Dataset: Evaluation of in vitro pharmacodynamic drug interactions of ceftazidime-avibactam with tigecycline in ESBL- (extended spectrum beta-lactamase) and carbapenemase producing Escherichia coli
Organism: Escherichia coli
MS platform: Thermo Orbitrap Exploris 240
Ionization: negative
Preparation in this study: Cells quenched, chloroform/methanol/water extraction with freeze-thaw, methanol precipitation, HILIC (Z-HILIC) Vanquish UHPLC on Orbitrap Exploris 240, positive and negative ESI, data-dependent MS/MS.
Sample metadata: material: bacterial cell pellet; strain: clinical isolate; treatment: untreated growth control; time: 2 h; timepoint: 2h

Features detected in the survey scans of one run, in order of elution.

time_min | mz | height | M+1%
0.75 | 235.1705 | 2.2e5 | -
0.75 | 393.2682 | 2.0e5 | -
0.75 | 411.3484 | 1.9e5 | -
0.75 | 361.2238 | 1.9e5 | -
0.75 | 439.3796 | 1.8e5 | -
0.75 | 438.2441 | 1.7e5 | -
0.75 | 383.3173 | 1.5e5 | -
0.75 | 79.9560 | 1.5e5 | -
0.75 | 351.2907 | 1.4e5 | -
0.76 | 267.2330 | 2.2e6 | 16
0.76 | 279.2331 | 1.4e6 | 22
0.76 | 120.9013 | 8.5e5 | -
0.76 | 351.2213 | 8.4e5 | -
0.76 | 134.8948 | 8.2e5 | -
0.76 | 686.4198 | 6.2e5 | 34
0.76 | 680.4669 | 4.3e5 | -
0.76 | 177.0922 | 3.6e5 | -
0.76 | 136.8918 | 3.0e5 | -
0.76 | 341.3063 | 2.8e5 | -
0.76 | 333.2288 | 2.5e5 | -
0.76 | 359.2441 | 2.3e5 | -
0.76 | 616.4693 | 2.3e5 | -
0.76 | 285.1709 | 2.3e5 | -
0.76 | 389.2554 | 2.2e5 | -
0.76 | 385.2235 | 2.1e5 | -
0.76 | 387.2758 | 2.0e5 | -
0.76 | 345.2648 | 1.8e5 | -
0.77 | 630.4847 | 1.9e6 | 51
0.77 | 101.0609 | 9.1e5 | -
0.77 | 539.5047 | 7.0e5 | 40
0.77 | 206.1187 | 6.2e5 | -
0.77 | 511.4734 | 6.2e5 | -
0.77 | 353.3065 | 5.3e5 | -
0.77 | 275.2228 | 4.6e5 | -
0.77 | 199.1341 | 4.3e5 | -
0.77 | 277.2173 | 4.2e5 | -
0.77 | 701.4389 | 3.7e5 | -
0.77 | 461.2942 | 3.2e5 | -
0.77 | 345.1923 | 2.7e5 | -
0.77 | 329.0308 | 2.6e5 | -
0.77 | 343.2131 | 2.3e5 | -
0.77 | 375.2030 | 2.0e5 | -
0.77 | 660.5227 | 2.0e5 | -
0.77 | 405.2136 | 1.7e5 | -
0.77 | 178.1239 | 1.4e5 | -
0.78 | 169.0872 | 9.4e5 | -
0.78 | 666.4522 | 5.9e5 | -
0.78 | 233.0820 | 5.9e5 | -
0.78 | 179.1079 | 5.6e5 | -
0.78 | 137.0245 | 5.4e5 | -
0.78 | 283.1551 | 3.1e5 | -
0.78 | 652.4361 | 3.0e5 | -
0.78 | 70.8167 | 2.5e5 | -
0.78 | 217.1811 | 2.1e5 | -
0.78 | 287.1500 | 2.1e5 | -
0.78 | 315.2176 | 1.9e5 | -
0.78 | 389.2185 | 1.9e5 | -
0.78 | 401.2182 | 1.4e5 | -
0.79 | 327.1910 | 4.2e5 | -
0.79 | 323.1687 | 4.0e5 | -
0.79 | 85.0295 | 3.4e5 | -
0.79 | 771.5171 | 3.2e5 | -
0.79 | 751.5292 | 2.2e5 | -
0.79 | 163.0766 | 1.7e5 | -
0.79 | 293.2123 | 1.5e5 | -
0.80 | 199.0168 | 1.9e6 | -
0.80 | 83.0583 | 1.3e6 | -
0.80 | 79.9438 | 1.0e6 | -
0.80 | 247.1704 | 4.4e5 | -
0.80 | 345.2286 | 3.0e5 | -
0.80 | 301.2021 | 2.1e5 | -
0.80 | 333.2073 | 1.9e5 | -
0.80 | 122.8983 | 1.1e5 | -
0.81 | 297.2435 | 2.1e6 | 20
0.81 | 225.1861 | 2.0e6 | 14
0.81 | 295.2279 | 5.3e5 | -
0.81 | 85.9491 | 4.4e5 | -
0.81 | 149.0609 | 4.0e5 | -
0.81 | 313.2748 | 2.7e5 | -
0.81 | 331.2127 | 2.6e5 | -
0.81 | 347.2079 | 2.2e5 | -
0.81 | 743.4862 | 1.9e5 | 60
0.81 | 167.0604 | 1.3e5 | -
0.82 | 731.4860 | 2.0e6 | 43
0.82 | 83.0584 | 1.8e6 | -
0.82 | 787.5485 | 1.2e6 | 46
0.82 | 211.1704 | 9.7e5 | 11
0.82 | 299.2592 | 9.2e5 | 25
0.82 | 722.5055 | 8.2e5 | 27
0.82 | 201.0139 | 6.2e5 | -
0.82 | 82.8345 | 4.3e5 | -
0.82 | 309.1531 | 3.2e5 | -
0.82 | 80.0553 | 3.1e5 | -
0.82 | 261.1497 | 2.9e5 | -
0.82 | 789.5283 | 2.2e5 | -
0.82 | 574.4220 | 2.1e5 | -
0.82 | 255.1603 | 1.9e5 | -
0.82 | 689.4391 | 1.9e5 | -
0.82 | 91.0302 | 1.8e5 | -
0.82 | 81.6126 | 1.7e5 | -
0.82 | 403.2706 | 1.7e5 | -
0.82 | 375.2415 | 1.6e5 | -
0.82 | 257.1758 | 1.5e5 | -
0.82 | 84.6157 | 1.4e5 | -
0.82 | 421.2812 | 1.2e5 | -
0.82 | 205.1445 | 1.1e5 | -
0.82 | 845.6570 | 1.1e5 | -
0.83 | 707.4868 | 1.6e6 | 40
0.83 | 269.2122 | 1.5e6 | 16
0.83 | 255.1967 | 1.3e6 | -
0.83 | 665.4395 | 8.2e5 | 35
0.83 | 679.4548 | 5.5e5 | 34
0.83 | 83.1699 | 5.0e5 | -
0.83 | 81.5011 | 4.3e5 | -
0.83 | 763.5122 | 3.6e5 | 65
0.83 | 283.2279 | 3.4e5 | -
0.83 | 227.1289 | 2.6e5 | -
0.83 | 735.4817 | 2.6e5 | 44
0.83 | 311.2228 | 2.3e5 | -
0.83 | 285.2434 | 2.3e5 | -
0.83 | 329.2334 | 2.3e5 | -
0.83 | 313.2023 | 2.1e5 | -
0.83 | 289.1658 | 2.0e5 | -
0.83 | 663.4239 | 1.9e5 | -
0.83 | 86.0605 | 1.8e5 | -
0.83 | 271.1915 | 1.7e5 | -
0.83 | 327.2541 | 1.1e5 | -
0.84 | 106.0411 | 1.8e6 | -
0.84 | 195.1391 | 1.3e6 | -
0.84 | 113.0609 | 1.2e6 | -
0.84 | 271.2279 | 9.6e5 | -
0.84 | 83.0251 | 9.5e5 | -
0.84 | 257.1395 | 8.8e5 | -
0.84 | 305.1606 | 5.7e5 | -
0.84 | 285.1342 | 5.5e5 | -
0.84 | 317.2123 | 4.6e5 | -
0.84 | 287.1864 | 4.2e5 | -
0.84 | 253.1810 | 3.5e5 | -
0.84 | 97.0659 | 3.4e5 | -
0.84 | 421.2448 | 3.1e5 | -
0.84 | 195.1027 | 2.8e5 | -
0.84 | 247.1914 | 2.7e5 | -
0.84 | 283.1915 | 2.7e5 | -
0.84 | 363.2393 | 2.3e5 | -
0.84 | 95.0503 | 2.2e5 | -
0.84 | 267.1965 | 2.1e5 | -
0.84 | 347.1714 | 1.8e5 | -
0.84 | 315.1814 | 1.8e5 | -
0.84 | 183.1027 | 1.7e5 | -
0.84 | 271.1552 | 1.5e5 | -
0.84 | 275.1249 | 1.2e5 | -
0.84 | 213.1133 | 1.1e5 | -
0.84 | 127.0766 | 9.2e4 | -
0.85 | 155.0715 | 1.6e6 | 7
0.85 | 183.1391 | 7.7e5 | -
0.85 | 311.1864 | 6.1e5 | -
0.85 | 298.0246 | 5.7e5 | -
0.85 | 315.1965 | 5.5e5 | 20
0.85 | 243.1965 | 5.5e5 | -
0.85 | 363.2029 | 5.5e5 | -
0.85 | 241.1082 | 5.3e5 | -
0.85 | 99.0452 | 4.9e5 | -
0.85 | 277.1445 | 4.7e5 | -
0.85 | 241.1809 | 4.4e5 | -
0.85 | 257.2122 | 3.6e5 | -
0.85 | 321.1555 | 3.4e5 | -
0.85 | 229.1445 | 3.3e5 | -
0.85 | 379.1978 | 3.2e5 | -
0.85 | 317.1606 | 3.2e5 | -
0.85 | 247.1374 | 3.2e5 | -
0.85 | 255.1238 | 2.8e5 | -
0.85 | 251.1288 | 2.8e5 | -
0.85 | 321.1918 | 2.7e5 | -
0.85 | 305.1969 | 2.2e5 | -
0.85 | 111.0452 | 2.2e5 | -
0.85 | 303.1449 | 2.2e5 | -
0.85 | 137.0609 | 1.9e5 | -
0.85 | 303.1813 | 1.9e5 | -
0.85 | 333.1555 | 1.7e5 | -
0.85 | 313.2386 | 1.7e5 | -
0.85 | 275.1502 | 1.6e5 | -
0.85 | 245.1393 | 1.5e5 | -
0.85 | 139.0765 | 1.4e5 | -
0.85 | 153.0922 | 1.2e5 | -
0.85 | 319.1400 | 1.1e5 | -
0.85 | 257.1548 | 1.1e5 | -
0.85 | 407.2657 | 1.1e5 | -
0.85 | 777.5533 | 9.0e4 | -
0.85 | 221.8005 | 7.9e4 | -
0.86 | 269.1394 | 8.9e5 | -
0.86 | 169.1235 | 7.2e5 | -
0.86 | 227.1653 | 6.8e5 | -
0.86 | 76.4998 | 6.5e5 | -
0.86 | 236.1054 | 4.7e5 | -
0.86 | 229.1809 | 3.3e5 | -
0.86 | 719.5285 | 2.7e5 | -
0.86 | 259.1550 | 2.4e5 | -
0.86 | 281.1759 | 1.9e5 | -
0.86 | 243.1239 | 1.8e5 | -
0.86 | 121.0296 | 1.7e5 | -
